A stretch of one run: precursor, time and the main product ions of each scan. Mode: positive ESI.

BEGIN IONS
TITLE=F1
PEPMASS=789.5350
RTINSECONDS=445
89.0604 1
309.2796 2
310.2813 2
311.2919 1
507.2785 1
785.5571 1
786.5820 1
787.4813 1
787.5095 1
789.5346 100
END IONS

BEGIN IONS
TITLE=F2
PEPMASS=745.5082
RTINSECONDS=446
309.2780 2
310.2829 1
463.2552 1
742.5606 1
745.5082 100
END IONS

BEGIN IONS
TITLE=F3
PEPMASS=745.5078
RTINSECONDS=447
89.0590 1
283.2608 1
309.2795 2
310.2838 1
311.2865 1
483.3631 1
742.5495 1
743.4733 1
745.5085 100
END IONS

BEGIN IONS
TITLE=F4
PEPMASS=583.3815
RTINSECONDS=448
124.0805 1
133.0862 4
275.1144 1
283.2585 2
309.2856 1
311.2947 8
312.2972 3
319.1349 8
525.3752 2
583.3801 100
END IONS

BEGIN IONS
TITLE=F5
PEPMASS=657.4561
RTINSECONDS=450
309.2791 1
310.2840 1
311.2930 1
375.1986 1
654.5301 1
657.4556 100
END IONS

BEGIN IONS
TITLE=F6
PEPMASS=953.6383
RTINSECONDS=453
309.2775 1
311.2928 2
312.2901 1
669.3663 1
949.5991 1
949.7029 1
950.6422 1
951.6154 2
952.1261 1
953.6398 100
END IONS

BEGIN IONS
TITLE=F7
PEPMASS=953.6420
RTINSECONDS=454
215.1264 1
309.2787 1
669.3678 1
949.5897 1
949.6536 1
949.6875 2
950.6062 1
950.6989 1
951.5964 1
953.6389 100
END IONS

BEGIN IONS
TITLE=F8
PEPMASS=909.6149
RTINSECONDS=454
133.0811 1
312.2980 2
437.3320 1
625.3383 1
905.5770 1
905.6530 1
906.5967 1
907.5895 2
908.0765 1
909.6123 100
END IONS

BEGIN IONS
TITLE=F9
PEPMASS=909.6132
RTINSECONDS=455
311.2932 1
625.3401 1
905.5710 2
905.6749 1
906.6093 1
906.6740 1
907.0685 1
907.5792 2
908.0823 1
909.6136 100
END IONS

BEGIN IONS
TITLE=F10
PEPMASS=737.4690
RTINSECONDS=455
133.0874 5
309.2787 6
311.2927 30
312.2997 5
733.5133 14
734.4573 6
734.5073 18
734.9847 12
735.5023 16
737.4659 100
END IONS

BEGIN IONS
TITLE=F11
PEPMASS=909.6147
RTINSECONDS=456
87.0440 1
311.2889 1
625.3401 1
905.6023 1
905.6568 2
906.5624 1
906.6863 1
907.5997 2
908.0713 1
909.6145 100
END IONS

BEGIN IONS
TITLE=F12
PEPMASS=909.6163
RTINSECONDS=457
309.2765 1
312.2986 1
625.3429 1
905.5760 1
905.6262 1
906.0521 1
906.6312 1
907.5564 2
908.0814 1
909.6163 100
END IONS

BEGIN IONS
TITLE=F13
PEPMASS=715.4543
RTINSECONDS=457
89.0582 9
297.2828 7
309.2759 7
311.2986 23
312.3016 7
712.4287 7
712.9750 18
713.4352 8
713.4774 15
715.4539 100
END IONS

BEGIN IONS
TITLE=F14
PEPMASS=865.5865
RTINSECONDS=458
89.0586 1
309.2777 2
311.2944 1
581.3171 1
861.6010 1
862.5414 1
863.0425 1
863.5532 5
864.0565 3
865.5874 100
END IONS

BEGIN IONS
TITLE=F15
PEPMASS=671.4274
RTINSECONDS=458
133.0844 3
177.1149 4
199.1272 2
311.2948 21
312.2976 5
660.4359 3
668.4200 5
668.9484 12
669.4504 12
671.4277 100
END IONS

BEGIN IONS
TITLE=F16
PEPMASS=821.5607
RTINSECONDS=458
309.2796 2
311.2976 1
537.2864 1
817.5113 1
817.9998 1
819.0250 1
819.5291 9
819.5916 1
820.0291 6
821.5611 100
END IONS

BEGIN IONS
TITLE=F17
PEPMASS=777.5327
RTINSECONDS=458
215.1263 1
309.2787 3
311.3007 1
493.2589 1
773.5094 1
774.4849 2
774.9933 2
775.5034 15
776.0009 11
777.5350 100
END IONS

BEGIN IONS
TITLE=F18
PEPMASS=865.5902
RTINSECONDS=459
309.2773 2
861.5521 1
862.0474 1
862.5369 2
862.5959 1
863.0338 2
863.5544 6
863.6038 2
864.0184 1
865.5887 100
END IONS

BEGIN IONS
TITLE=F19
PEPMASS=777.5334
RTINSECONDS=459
199.1357 1
216.1286 1
309.2794 4
311.2912 2
493.2638 2
773.5028 2
774.4901 3
775.4994 19
775.9988 13
777.5327 100
END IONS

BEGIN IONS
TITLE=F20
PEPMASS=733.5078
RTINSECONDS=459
83.0862 2
215.1308 2
283.2608 3
309.2786 4
311.2930 2
729.7919 4
730.4619 5
731.4812 10
731.9713 9
733.5074 100
END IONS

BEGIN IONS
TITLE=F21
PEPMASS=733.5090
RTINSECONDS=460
89.0573 2
283.2623 2
309.2762 3
310.2865 1
311.2943 2
730.4630 2
730.9597 2
731.4748 19
731.9746 9
733.5073 100
END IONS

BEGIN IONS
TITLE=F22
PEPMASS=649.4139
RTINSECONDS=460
89.0576 8
309.2816 10
311.2926 14
645.4542 13
645.8986 10
646.4575 98
646.9457 5
647.3934 14
647.4570 35
649.4145 100
END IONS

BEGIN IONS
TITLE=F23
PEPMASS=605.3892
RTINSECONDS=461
133.0872 5
177.1107 3
221.1410 3
311.2923 25
312.2956 3
601.4205 3
602.4338 33
602.9074 6
603.4290 10
605.3887 100
END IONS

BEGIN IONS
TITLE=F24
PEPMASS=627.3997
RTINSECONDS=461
311.2939 21
312.2966 8
439.3549 7
609.4439 4
624.0295 23
624.3694 6
624.9203 10
625.0370 7
625.4332 12
627.4016 100
END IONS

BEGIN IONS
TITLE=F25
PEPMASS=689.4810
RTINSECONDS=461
199.1412 3
215.1245 3
309.2770 8
310.2788 5
311.2895 4
685.7662 5
686.0968 7
687.4473 8
687.9435 7
689.4831 100
END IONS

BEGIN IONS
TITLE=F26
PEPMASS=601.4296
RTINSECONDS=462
102.0670 2
133.0829 3
309.2856 2
311.2953 13
312.3008 5
598.3949 12
598.8978 12
599.3839 4
599.4438 3
601.4291 100
END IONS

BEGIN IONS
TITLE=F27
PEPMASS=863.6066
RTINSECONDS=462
309.2779 6
859.5399 10
860.0239 7
860.5294 7
860.6556 6
861.0363 5
861.5246 8
861.6625 5
862.0171 4
863.6075 100
END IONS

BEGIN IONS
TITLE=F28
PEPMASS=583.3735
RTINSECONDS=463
97.1026 2
109.0665 1
309.2831 3
311.2946 23
312.2979 3
343.7556 2
580.3751 3
580.9012 9
581.3648 5
583.3776 100
END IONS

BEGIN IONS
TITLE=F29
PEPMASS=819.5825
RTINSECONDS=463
184.0740 6
309.2774 6
311.2953 3
815.5064 13
816.0084 16
816.5085 10
816.6129 3
817.0171 4
817.5304 5
819.5807 100
END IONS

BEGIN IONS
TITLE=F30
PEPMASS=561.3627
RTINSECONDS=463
89.0602 2
133.0857 2
166.0890 2
177.1091 2
311.2929 19
312.2999 6
558.4114 5
558.8882 2
559.3906 4
561.3611 100
END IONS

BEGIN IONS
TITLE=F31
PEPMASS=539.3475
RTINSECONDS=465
83.0835 1
133.0826 2
199.1008 1
283.2690 2
311.2944 14
312.3004 5
313.3011 2
536.8311 2
537.3631 5
539.3486 100
END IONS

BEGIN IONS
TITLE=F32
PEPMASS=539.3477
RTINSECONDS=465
133.0793 2
177.1131 2
258.1710 2
282.2761 2
311.2920 16
312.2975 6
442.3234 2
528.3657 2
537.3672 6
539.3486 100
END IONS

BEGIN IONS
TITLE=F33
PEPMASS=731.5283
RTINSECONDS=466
177.1102 2
215.1261 5
309.2816 5
311.2917 5
727.4539 3
727.9539 11
728.4600 10
728.9394 3
729.4581 6
731.5283 100
END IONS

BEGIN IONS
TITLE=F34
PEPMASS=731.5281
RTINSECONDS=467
89.0582 7
215.1273 8
309.2780 10
311.2924 17
727.4475 7
727.9530 41
728.4573 30
728.9648 13
729.4620 9
731.5289 100
END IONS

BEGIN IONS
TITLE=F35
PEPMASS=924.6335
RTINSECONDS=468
227.2006 4
311.2954 2
639.3569 2
920.5910 1
920.6804 2
921.5807 1
921.6080 1
922.0155 3
924.6331 100
END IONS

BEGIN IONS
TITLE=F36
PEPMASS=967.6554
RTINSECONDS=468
227.2024 4
311.2940 5
312.2935 4
683.3857 1
963.6157 2
963.6913 2
964.6003 2
964.6893 2
965.6407 3
967.6570 100
END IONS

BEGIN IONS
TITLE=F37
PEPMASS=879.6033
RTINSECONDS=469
227.1989 1
311.2945 1
312.2986 1
595.3277 1
875.5863 1
875.6453 1
876.6005 1
876.6617 1
877.5883 2
879.6030 100
END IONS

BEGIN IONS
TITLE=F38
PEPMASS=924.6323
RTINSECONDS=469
227.1997 6
311.2938 2
312.2968 1
639.3598 2
920.5826 1
920.6840 2
921.6108 2
922.0109 4
924.6335 100
END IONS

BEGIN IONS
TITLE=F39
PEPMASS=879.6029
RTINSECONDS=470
227.1997 1
311.2919 1
312.2953 1
595.3283 1
875.6482 1
876.6542 1
879.6032 100
END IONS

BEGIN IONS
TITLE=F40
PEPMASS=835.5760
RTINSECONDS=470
89.0594 1
311.2944 1
312.2968 2
551.3090 1
831.6329 1
832.5362 1
832.6188 1
833.5632 4
834.0450 1
835.5767 100
END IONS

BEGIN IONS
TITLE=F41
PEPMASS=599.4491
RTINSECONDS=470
89.0597 1
227.2021 1
299.1664 1
567.3703 1
595.8764 1
596.3745 3
596.4081 2
596.8920 1
597.4008 6
599.4493 100
END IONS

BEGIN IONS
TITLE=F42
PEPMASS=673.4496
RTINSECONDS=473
89.0619 1
363.1617 2
615.4449 6
669.4594 3
669.9380 2
670.4564 10
671.4689 5
671.5506 1
671.9471 2
673.4501 100
END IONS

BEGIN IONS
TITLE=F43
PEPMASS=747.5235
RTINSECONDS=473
311.2928 1
312.2973 1
463.2515 1
744.5728 1
747.5239 100
END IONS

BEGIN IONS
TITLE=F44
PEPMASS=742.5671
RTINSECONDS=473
89.0591 6
133.0855 5
311.2949 100
312.2974 24
463.2532 6
725.5404 7
726.5482 4
742.5685 53
END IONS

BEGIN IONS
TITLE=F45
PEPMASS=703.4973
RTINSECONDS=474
419.2217 1
703.4969 100
END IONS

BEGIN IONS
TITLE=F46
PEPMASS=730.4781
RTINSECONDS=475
166.0914 3
177.1121 3
221.1398 3
311.2967 4
312.2975 4
726.5508 2
727.4509 4
727.9971 15
728.4989 16
730.4764 100
END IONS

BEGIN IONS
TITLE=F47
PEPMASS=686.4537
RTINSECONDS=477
89.0578 2
133.0868 3
177.1119 2
199.1250 1
210.1112 2
675.4618 2
675.9557 2
683.9745 14
684.4756 9
686.4510 100
END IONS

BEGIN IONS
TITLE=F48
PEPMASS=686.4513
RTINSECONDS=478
89.0584 4
133.0832 2
144.0782 2
155.0987 2
177.1149 3
312.2932 2
675.9571 2
683.9717 10
684.4711 15
686.4518 100
END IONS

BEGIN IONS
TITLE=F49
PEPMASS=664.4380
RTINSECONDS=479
89.0591 2
133.0844 3
177.1099 2
631.9344 2
653.4382 2
660.4714 4
661.4854 9
661.9615 6
662.4619 8
664.4374 100
END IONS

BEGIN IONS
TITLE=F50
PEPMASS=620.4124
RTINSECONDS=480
289.9415 10
331.9512 11
393.9707 12
413.9768 12
455.9868 11
475.9924 10
477.9899 13
540.0060 33
558.0166 12
620.4116 100
END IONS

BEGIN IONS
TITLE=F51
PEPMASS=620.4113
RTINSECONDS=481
287.9474 10
331.9520 17
393.9693 15
413.9769 12
455.9862 14
475.9923 14
477.9878 17
540.0054 38
558.0146 12
620.4103 100
END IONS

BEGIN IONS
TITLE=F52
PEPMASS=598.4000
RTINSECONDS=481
89.0594 4
133.0847 1
177.1131 2
221.1338 1
461.2637 1
587.4051 4
587.9099 1
595.9201 4
596.4235 3
598.3970 100
END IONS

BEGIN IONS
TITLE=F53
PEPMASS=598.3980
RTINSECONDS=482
89.0594 1
133.0849 1
177.1117 2
461.2680 1
587.4077 3
587.9099 2
588.4144 1
595.9177 6
596.4193 3
598.3975 100
END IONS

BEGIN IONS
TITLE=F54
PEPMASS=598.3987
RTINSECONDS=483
89.0592 3
177.1112 2
188.1010 3
199.1243 2
254.1421 2
439.2552 2
587.4086 3
595.9186 4
596.4199 4
598.3996 100
END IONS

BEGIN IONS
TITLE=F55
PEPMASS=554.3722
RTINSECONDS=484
89.0587 5
133.0842 3
177.1125 1
199.1253 1
543.3790 4
543.8834 2
551.3830 1
551.8887 2
552.3909 2
554.3726 100
END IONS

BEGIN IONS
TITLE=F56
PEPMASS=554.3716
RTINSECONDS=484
133.0834 2
188.1007 2
232.1253 2
254.1363 2
543.3772 2
543.8807 2
551.3889 3
551.8961 3
552.3923 4
554.3704 100
END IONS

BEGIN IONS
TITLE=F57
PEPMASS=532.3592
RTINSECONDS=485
89.0580 2
133.0850 3
166.0932 2
188.1012 2
210.1181 2
339.3242 1
529.3937 1
529.8787 3
530.3798 2
532.3574 100
END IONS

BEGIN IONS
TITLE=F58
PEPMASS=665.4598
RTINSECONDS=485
227.1327 3
311.2952 7
477.3827 3
505.3481 5
661.9289 4
662.4224 4
662.4598 4
663.4151 5
663.4662 8
665.4601 100
END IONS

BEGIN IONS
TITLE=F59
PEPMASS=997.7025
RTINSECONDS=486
311.2910 1
993.6625 3
993.7215 3
994.5970 2
994.6756 3
995.6508 3
995.7067 2
995.8553 1
996.1062 1
997.7015 100
END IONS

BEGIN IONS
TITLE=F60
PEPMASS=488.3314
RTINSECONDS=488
133.0838 4
166.0857 2
221.1329 1
232.1342 1
235.1334 1
329.1927 1
415.3590 1
477.3372 1
485.8560 1
488.3330 100
END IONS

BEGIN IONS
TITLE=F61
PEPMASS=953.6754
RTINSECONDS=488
309.2791 1
949.5731 2
949.6317 1
949.6850 2
950.6054 1
950.7291 2
951.1019 1
951.6031 3
952.0969 1
953.6760 100
END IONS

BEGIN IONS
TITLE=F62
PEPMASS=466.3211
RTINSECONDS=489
89.0600 6
96.0932 3
123.1184 7
124.0829 4
159.0819 3
194.1340 3
201.1064 4
238.0867 3
441.3701 3
466.3202 100
END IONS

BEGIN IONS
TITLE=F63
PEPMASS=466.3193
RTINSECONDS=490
187.0370 3
191.1083 3
195.1291 3
199.1003 4
299.1995 4
311.2254 3
463.3618 4
464.2389 3
464.3743 4
466.3171 100
END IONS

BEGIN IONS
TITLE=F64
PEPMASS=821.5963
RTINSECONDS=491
184.0663 1
309.2807 2
817.5123 1
817.5724 2
817.6351 1
818.5808 2
819.0228 2
819.5261 6
820.0255 4
821.5970 100
END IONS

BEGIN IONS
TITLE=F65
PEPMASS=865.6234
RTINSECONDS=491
309.2805 2
861.5193 4
861.5659 2
862.0522 3
862.4875 3
862.5482 4
863.5660 5
863.6829 3
864.0496 4
865.6246 100
END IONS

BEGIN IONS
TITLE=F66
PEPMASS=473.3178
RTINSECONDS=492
147.1178 8
249.0660 45
250.0588 8
305.1308 60
361.1907 100
361.2296 9
362.1928 29
417.2550 94
418.2665 12
473.3216 79
END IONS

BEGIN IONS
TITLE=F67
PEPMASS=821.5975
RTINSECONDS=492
309.2790 1
339.3289 1
817.5606 2
817.6316 1
818.0057 2
818.5320 2
819.0171 1
819.5359 4
820.0173 2
821.5977 100
END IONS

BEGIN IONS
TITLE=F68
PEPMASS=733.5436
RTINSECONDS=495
175.1328 1
283.2614 1
309.2795 1
475.2338 1
729.9565 3
730.4591 2
730.9626 1
731.4692 11
731.9631 2
733.5447 100
END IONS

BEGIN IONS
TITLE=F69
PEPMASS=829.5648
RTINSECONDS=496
744.4917 3
825.5298 6
826.0336 5
826.5021 9
826.5708 6
827.0233 5
827.5208 10
827.5682 11
828.0204 5
829.5642 100
END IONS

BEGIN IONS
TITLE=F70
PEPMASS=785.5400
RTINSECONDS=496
215.1395 2
309.2795 4
410.3163 2
729.6214 2
782.5043 4
782.9855 4
783.5041 7
783.5735 4
783.9891 2
785.5394 100
END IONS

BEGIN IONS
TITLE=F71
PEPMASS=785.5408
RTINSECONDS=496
309.2812 3
311.2955 2
597.4278 2
781.5335 2
782.4964 4
782.5610 2
783.4739 3
783.5337 4
784.0062 3
785.5393 100
END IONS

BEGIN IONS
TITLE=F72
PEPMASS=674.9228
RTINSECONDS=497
133.0816 7
215.1294 12
227.2000 25
283.2635 12
309.2792 10
671.4658 23
672.4295 10
672.4731 16
672.9402 7
674.9225 100
END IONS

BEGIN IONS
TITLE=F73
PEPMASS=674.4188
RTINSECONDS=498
215.1272 18
221.1362 18
227.1969 35
283.2598 15
309.2784 53
339.3307 17
671.5001 30
672.4590 35
672.5051 25
674.4257 100
END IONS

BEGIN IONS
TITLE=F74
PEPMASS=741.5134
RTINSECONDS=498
309.2754 4
373.1985 2
737.4744 2
738.4700 5
738.5229 3
738.9661 4
739.4767 4
739.5336 3
739.9760 2
741.5125 100
END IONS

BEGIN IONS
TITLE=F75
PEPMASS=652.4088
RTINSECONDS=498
123.1217 4
189.1120 3
227.1998 16
309.2800 6
339.3216 4
399.2397 4
649.4495 8
649.9363 11
650.4383 11
652.4111 100
END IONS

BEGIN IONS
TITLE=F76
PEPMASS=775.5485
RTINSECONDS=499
117.0893 40
175.1278 18
186.1252 25
215.1431 25
233.1749 23
771.5331 23
772.5336 22
773.5455 100
774.0026 31
775.5483 31
END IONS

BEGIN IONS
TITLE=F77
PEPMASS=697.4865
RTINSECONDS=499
109.1010 2
177.1084 2
227.1280 4
309.2767 4
310.2745 2
694.4391 3
694.4877 2
695.4569 6
695.9613 2
697.4868 100
END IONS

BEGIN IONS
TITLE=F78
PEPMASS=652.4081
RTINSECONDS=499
153.0839 7
171.1341 11
227.1220 7
227.2027 51
311.2730 6
638.4733 7
649.4073 7
649.4705 13
650.4453 20
652.4069 100
END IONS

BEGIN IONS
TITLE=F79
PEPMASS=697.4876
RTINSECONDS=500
177.1114 2
179.1183 2
231.2016 2
309.2743 5
694.4357 4
694.4907 3
695.4316 5
695.4809 7
695.9626 3
697.4875 100
END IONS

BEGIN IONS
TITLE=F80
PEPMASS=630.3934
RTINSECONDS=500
187.1292 3
215.1228 3
227.2034 11
377.2214 4
627.1171 3
627.4205 4
627.4844 6
627.9167 6
628.4172 7
630.3962 100
END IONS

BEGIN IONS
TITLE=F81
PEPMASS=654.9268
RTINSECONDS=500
109.1018 5
227.2005 9
309.2757 5
381.2265 4
651.4600 4
651.9462 13
652.4205 13
652.9080 9
653.3163 4
654.9240 100
END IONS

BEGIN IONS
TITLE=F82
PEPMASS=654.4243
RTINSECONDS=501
227.1326 4
227.1970 7
309.2766 5
381.2319 4
651.4257 10
651.4889 5
651.9475 9
652.4495 11
652.9140 6
654.4266 100
END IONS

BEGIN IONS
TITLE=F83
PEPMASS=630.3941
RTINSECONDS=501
133.0845 10
215.1262 7
227.1992 32
228.2050 13
309.2748 11
311.2973 10
627.4409 10
627.4752 8
628.4684 9
630.3934 100
END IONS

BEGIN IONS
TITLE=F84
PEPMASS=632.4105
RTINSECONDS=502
89.0592 3
227.2006 11
228.2022 3
379.2174 3
629.4490 3
629.4960 3
629.9387 5
630.3980 18
630.8997 10
632.4142 100
END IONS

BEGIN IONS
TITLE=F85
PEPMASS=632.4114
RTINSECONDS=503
125.0958 2
227.1982 14
228.2041 4
309.2808 2
311.2954 3
627.4044 2
629.4084 3
629.9252 7
630.4222 9
632.4106 100
END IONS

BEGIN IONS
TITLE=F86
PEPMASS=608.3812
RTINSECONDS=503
166.0901 4
171.1382 4
227.2005 38
228.2035 4
337.1644 5
605.4002 7
605.4294 8
605.9036 8
606.4028 6
608.3842 100
END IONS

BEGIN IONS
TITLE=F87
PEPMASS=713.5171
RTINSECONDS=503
177.1107 5
262.2561 7
399.2346 5
534.4940 7
709.9616 11
710.4745 16
710.9751 12
711.4990 10
711.9536 6
713.5159 100
END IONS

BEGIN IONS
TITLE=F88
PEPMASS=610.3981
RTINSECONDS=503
227.2017 15
311.2185 2
311.2968 2
411.3618 3
607.4236 4
607.8734 2
607.9148 6
608.3819 27
608.8823 12
610.4009 100
END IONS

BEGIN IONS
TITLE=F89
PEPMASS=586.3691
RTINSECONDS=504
227.2005 30
228.2037 5
251.0512 3
389.2855 3
558.0173 3
582.8749 3
583.4200 6
583.4611 6
584.3762 3
586.3687 100
END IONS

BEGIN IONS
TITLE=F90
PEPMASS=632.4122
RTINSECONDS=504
177.0821 5
199.1521 5
227.1994 18
323.0943 5
629.4271 10
629.4907 7
629.9194 11
630.4383 10
630.4945 7
632.4114 100
END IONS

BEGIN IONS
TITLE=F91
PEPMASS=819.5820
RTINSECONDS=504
184.0717 9
293.2129 5
815.5607 12
815.7103 3
816.0641 15
816.5071 9
817.0096 5
817.0744 8
817.5574 15
819.5801 100
END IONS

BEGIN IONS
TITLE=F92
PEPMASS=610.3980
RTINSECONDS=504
227.2010 10
228.2043 2
411.3618 1
425.3886 1
607.3955 2
607.4627 1
607.9233 4
608.3945 6
608.8858 3
610.3976 100
END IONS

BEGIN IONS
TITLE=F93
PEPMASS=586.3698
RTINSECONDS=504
89.0576 4
227.2041 20
228.2064 3
232.1171 3
309.2785 3
311.2917 3
558.0197 6
583.4421 5
584.3713 5
586.3686 100
END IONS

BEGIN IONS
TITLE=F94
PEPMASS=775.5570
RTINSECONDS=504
95.0826 2
309.2809 2
311.2936 2
771.5424 5
771.9946 3
772.5443 4
773.3207 2
773.5322 9
773.9647 2
775.5523 100
END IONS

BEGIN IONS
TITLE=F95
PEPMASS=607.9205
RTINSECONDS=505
117.0965 13
161.1188 15
227.1996 100
228.2107 11
307.2643 14
309.2738 15
604.4483 14
605.4355 17
606.3970 17
607.9128 60
END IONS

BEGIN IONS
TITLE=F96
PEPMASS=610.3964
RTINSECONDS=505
89.0612 2
227.2010 11
228.2158 2
467.3759 1
607.3940 3
607.4462 3
607.9189 6
608.4204 7
608.8900 2
610.3981 100
END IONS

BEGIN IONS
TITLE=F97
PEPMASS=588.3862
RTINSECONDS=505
227.2023 15
228.2027 6
558.0181 4
585.4335 3
585.9142 3
586.0511 5
586.3717 25
586.4536 4
586.8749 14
588.3841 100
END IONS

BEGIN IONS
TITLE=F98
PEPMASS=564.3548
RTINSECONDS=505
89.0609 6
121.0993 4
175.0535 4
227.2004 23
228.2027 6
561.3710 3
562.3598 4
562.3948 5
562.4545 3
564.3556 100
END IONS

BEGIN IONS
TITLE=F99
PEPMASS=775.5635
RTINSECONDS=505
244.1623 21
273.1889 20
309.2798 39
311.2953 22
771.5352 52
772.0095 59
772.5029 76
772.5675 34
772.9751 25
773.5330 100
END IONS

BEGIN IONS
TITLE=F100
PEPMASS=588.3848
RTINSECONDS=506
227.2020 8
228.2009 3
301.1957 1
585.4074 1
585.9026 5
586.0439 5
586.3705 4
586.4044 3
586.8784 2
588.3853 100
END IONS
